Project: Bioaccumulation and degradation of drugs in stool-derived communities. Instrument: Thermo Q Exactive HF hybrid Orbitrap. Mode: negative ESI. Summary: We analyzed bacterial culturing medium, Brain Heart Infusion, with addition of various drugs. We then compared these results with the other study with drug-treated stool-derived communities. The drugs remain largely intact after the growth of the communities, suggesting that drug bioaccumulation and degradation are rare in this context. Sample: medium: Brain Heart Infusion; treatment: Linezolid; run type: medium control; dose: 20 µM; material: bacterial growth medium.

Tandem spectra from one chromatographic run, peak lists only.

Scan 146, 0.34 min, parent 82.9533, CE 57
82.9532 / 1000, 66.9583 / 121, 50.9632 / 5

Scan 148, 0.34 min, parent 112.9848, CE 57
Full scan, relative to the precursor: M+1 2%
112.9849 / 42, 68.9948 / 1000

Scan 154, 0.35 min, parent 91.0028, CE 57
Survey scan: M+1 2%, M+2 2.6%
90.9320 / 1000

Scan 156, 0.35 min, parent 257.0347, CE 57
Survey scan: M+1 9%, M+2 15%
257.0346 / 230, 79.9564 / 1000

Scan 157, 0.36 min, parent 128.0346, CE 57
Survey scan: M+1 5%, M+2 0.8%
128.0346 / 1000, 105.0990 / 80

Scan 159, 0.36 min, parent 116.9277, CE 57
116.9278 / 1000, 99.9249 / 718, 93.9453 / 24, 73.0286 / 44

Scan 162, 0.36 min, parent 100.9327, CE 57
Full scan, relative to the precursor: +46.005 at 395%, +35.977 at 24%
100.9331 / 1000, 57.1193 / 391, 52.0911 / 363

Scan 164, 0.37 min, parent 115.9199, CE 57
115.9198 / 1000, 103.7426 / 67, 99.9248 / 699, 62.3396 / 57

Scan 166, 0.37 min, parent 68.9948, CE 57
68.9948 / 1000, 61.3642 / 49, 52.7813 / 45

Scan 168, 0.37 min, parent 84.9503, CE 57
84.9503 / 1000, 74.9765 / 16, 68.9552 / 113, 61.3141 / 15

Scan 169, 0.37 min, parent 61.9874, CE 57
61.9874 / 1000, 54.8761 / 23, 51.0243 / 24

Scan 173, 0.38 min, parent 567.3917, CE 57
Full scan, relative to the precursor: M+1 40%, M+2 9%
302.5535 / 1000, 137.7923 / 805, 135.0442 / 920, 127.6005 / 762
116.4842 / 948, 104.9394 / 974, 92.3057 / 765, 65.5514 / 723
56.0208 / 719

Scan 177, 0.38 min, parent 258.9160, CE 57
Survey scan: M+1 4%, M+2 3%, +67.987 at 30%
146.9377 / 1000, 119.7037 / 326, 105.0468 / 319, 103.7969 / 289
102.9479 / 794, 92.4768 / 336, 52.2683 / 313

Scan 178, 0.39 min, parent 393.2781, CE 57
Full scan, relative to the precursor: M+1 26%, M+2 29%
166.3634 / 874, 145.4227 / 921, 113.2227 / 856, 107.9194 / 795
88.5235 / 766, 75.8228 / 772, 75.7878 / 1000, 59.7863 / 846

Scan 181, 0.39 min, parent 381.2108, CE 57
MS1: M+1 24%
283.6182 / 312, 233.1578 / 669, 188.6148 / 257, 168.3022 / 289
108.6405 / 307, 101.3334 / 283, 71.8966 / 268, 63.9614 / 1000
56.0951 / 239, 53.1122 / 281

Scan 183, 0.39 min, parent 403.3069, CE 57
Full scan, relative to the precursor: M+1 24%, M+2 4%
331.8217 / 966, 249.9421 / 1000, 197.8372 / 993, 92.8810 / 914
76.9185 / 957

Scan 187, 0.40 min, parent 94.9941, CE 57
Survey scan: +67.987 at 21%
94.9945 / 1000, 79.9564 / 335

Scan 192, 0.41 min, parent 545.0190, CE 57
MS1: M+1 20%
338.1031 / 1000, 198.1748 / 871, 56.9174 / 852, 52.9554 / 835

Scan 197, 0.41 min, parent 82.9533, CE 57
82.9533 / 1000, 66.9583 / 123, 50.9633 / 7

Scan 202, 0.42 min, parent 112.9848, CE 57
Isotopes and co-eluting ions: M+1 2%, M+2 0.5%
112.9848 / 30, 68.9948 / 1000

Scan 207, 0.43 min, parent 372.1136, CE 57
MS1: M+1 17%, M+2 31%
193.2490 / 875, 179.0225 / 885, 124.0771 / 871, 78.0764 / 1000

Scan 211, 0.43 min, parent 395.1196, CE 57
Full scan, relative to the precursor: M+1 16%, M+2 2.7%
204.0492 / 310, 190.9763 / 289, 57.9745 / 1000, 52.9713 / 285

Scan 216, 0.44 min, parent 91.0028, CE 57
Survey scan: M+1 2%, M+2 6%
71.7078 / 796, 66.8136 / 1000, 60.8225 / 793, 54.6990 / 869
53.5817 / 840

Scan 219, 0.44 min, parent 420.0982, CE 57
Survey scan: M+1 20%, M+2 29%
147.4087 / 62, 128.9670 / 70, 88.6143 / 61, 87.3627 / 71
82.9532 / 1000, 79.2407 / 64, 74.5995 / 66, 68.6967 / 75

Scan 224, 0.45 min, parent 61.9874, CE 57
61.9874 / 1000

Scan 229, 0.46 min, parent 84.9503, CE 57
84.9503 / 1000, 80.0365 / 6, 68.9553 / 129, 67.8993 / 6
52.9604 / 9

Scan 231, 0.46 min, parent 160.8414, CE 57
160.8414 / 1000, 140.5835 / 27, 116.9270 / 35, 111.5202 / 28
96.1825 / 23, 66.1731 / 25, 63.7314 / 30

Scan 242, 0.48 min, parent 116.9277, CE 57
116.9276 / 1000, 99.9249 / 784, 73.0879 / 31, 73.0283 / 63

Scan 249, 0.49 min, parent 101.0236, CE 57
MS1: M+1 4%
101.0232 / 1000, 57.0336 / 526

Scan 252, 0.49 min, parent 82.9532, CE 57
82.9532 / 1000, 66.9583 / 125

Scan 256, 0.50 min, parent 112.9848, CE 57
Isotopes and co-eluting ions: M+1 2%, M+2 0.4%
112.9846 / 46, 68.9948 / 1000

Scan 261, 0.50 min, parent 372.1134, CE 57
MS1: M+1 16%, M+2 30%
267.6469 / 955, 154.7396 / 1000, 129.9657 / 767, 118.4758 / 844
93.6060 / 762, 88.3449 / 921, 82.9516 / 778, 66.6088 / 757
61.9845 / 839, 60.3647 / 821

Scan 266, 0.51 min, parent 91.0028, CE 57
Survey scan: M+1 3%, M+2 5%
57.2890 / 1000, 51.5511 / 960

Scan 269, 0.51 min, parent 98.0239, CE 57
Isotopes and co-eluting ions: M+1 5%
98.0237 / 1000, 91.9565 / 168, 79.5574 / 191, 56.4151 / 166
56.0375 / 205

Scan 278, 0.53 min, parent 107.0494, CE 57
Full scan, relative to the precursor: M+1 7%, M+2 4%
107.0494 / 1000, 100.5892 / 11

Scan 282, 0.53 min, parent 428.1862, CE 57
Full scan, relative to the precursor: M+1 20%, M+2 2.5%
428.1847 / 1000, 249.9623 / 129, 227.1400 / 378, 200.0377 / 378
130.0866 / 217, 104.9434 / 116, 89.1108 / 105

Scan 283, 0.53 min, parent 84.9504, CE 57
84.9503 / 1000, 80.0714 / 6, 69.0331 / 5, 68.9554 / 115

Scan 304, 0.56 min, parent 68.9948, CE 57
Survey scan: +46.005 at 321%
68.9948 / 1000, 55.0416 / 44, 54.2349 / 46

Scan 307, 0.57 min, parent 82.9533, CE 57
82.9533 / 1000, 66.9583 / 130

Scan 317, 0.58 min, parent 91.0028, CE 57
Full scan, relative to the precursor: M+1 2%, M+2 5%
81.1840 / 1000, 73.9859 / 701, 66.0260 / 716, 63.7828 / 708
52.7624 / 718

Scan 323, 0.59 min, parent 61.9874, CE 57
61.9874 / 1000, 60.1988 / 13

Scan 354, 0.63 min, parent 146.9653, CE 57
123.9458 / 80, 102.9479 / 239, 87.9245 / 114, 63.0826 / 31
61.9874 / 1000, 61.0092 / 32

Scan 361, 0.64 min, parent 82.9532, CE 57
82.9533 / 1000, 66.9583 / 117

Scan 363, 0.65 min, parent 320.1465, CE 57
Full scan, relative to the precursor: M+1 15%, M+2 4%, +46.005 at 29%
257.1501 / 125, 137.0670 / 50, 61.9874 / 1000, 55.9766 / 39

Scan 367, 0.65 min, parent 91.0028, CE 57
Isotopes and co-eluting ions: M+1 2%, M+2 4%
80.2523 / 901, 79.3715 / 1000, 79.0010 / 833

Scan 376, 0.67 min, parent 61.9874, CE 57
61.9875 / 1000

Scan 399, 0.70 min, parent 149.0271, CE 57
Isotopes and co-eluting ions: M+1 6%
138.6277 / 944, 110.7335 / 965, 89.8175 / 981, 66.9375 / 1000

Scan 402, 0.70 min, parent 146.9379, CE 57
123.9453 / 31, 102.9484 / 95, 87.9247 / 72, 61.9874 / 1000

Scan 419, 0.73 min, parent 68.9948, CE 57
68.9949 / 1000, 50.5953 / 27

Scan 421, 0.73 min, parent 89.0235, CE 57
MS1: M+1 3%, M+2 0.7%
89.0236 / 352, 59.0129 / 1000

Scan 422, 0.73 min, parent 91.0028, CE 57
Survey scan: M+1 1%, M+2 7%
87.4141 / 800, 83.4290 / 649, 62.4920 / 639, 61.0170 / 1000
56.9143 / 712

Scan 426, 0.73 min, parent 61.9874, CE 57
61.9874 / 1000

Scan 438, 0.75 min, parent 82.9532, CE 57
82.9532 / 1000, 78.0191 / 5, 66.9583 / 128, 65.9513 / 5

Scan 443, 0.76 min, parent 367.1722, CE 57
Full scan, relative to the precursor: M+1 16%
183.0821 / 1000, 171.8453 / 248, 159.6116 / 232, 154.5497 / 221
149.7955 / 255, 51.7945 / 191, 50.8961 / 241

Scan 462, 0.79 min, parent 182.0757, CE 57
182.0756 / 1000, 138.0853 / 910, 138.0553 / 346, 108.0446 / 200

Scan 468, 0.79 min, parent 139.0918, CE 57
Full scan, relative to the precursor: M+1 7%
139.0919 / 1000, 111.0076 / 180, 103.5826 / 129, 93.6090 / 121
92.5101 / 125, 71.3847 / 132, 65.3442 / 140

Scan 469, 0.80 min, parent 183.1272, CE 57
139.0918 / 1000

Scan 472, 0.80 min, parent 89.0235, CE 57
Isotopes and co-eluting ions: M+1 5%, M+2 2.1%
89.0235 / 415, 77.7605 / 74, 66.7407 / 75, 59.0129 / 1000

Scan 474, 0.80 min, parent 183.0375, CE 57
139.0918 / 1000

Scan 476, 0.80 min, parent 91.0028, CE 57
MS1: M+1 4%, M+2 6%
82.3428 / 925, 75.4775 / 1000, 61.9991 / 973
